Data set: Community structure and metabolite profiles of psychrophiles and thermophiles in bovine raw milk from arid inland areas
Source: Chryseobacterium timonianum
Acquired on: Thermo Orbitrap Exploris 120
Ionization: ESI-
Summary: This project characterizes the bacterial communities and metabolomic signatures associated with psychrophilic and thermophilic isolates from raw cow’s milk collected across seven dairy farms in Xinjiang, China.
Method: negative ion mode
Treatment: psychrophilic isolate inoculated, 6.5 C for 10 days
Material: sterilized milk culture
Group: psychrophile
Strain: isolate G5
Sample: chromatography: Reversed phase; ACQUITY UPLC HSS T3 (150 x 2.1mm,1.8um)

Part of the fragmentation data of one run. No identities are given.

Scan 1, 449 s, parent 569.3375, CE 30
<pre>
[391.2345,100%]
[392.2368,11%]
[523.3329,5%]
</pre>

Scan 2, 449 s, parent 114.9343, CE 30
<pre>
[97.9315,2%]
[114.9343,100%]
</pre>

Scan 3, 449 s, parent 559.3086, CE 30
<pre>
[227.2024,30%]
[391.2343,100%]
[422.8670,16%]
[519.3531,17%]
</pre>

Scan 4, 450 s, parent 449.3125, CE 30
<pre>
[84.0460,100%]
[85.9671,77%]
[96.9597,96%]
[188.1256,85%]
[319.7450,95%]
[400.3148,83%]
</pre>

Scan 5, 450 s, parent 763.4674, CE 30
<pre>
[116.9287,100%]
[117.9291,4%]
[551.3088,5%]
[585.2982,6%]
[627.5227,20%]
</pre>

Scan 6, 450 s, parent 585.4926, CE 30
<pre>
[61.9884,51%]
[253.2175,100%]
[254.2209,34%]
[255.2338,8%]
[541.2501,6%]
</pre>

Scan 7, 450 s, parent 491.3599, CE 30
<pre>
[60.5490,86%]
[65.5216,84%]
[115.3601,100%]
</pre>

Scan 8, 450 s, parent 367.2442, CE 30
<pre>
[50.2767,89%]
[54.4050,86%]
[78.9603,89%]
[177.4884,86%]
[199.0153,82%]
[215.8314,98%]
[254.5690,100%]
</pre>

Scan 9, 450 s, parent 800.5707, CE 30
<pre>
[88.9372,86%]
[94.8979,85%]
[105.3103,90%]
[202.6302,94%]
[310.3674,100%]
</pre>
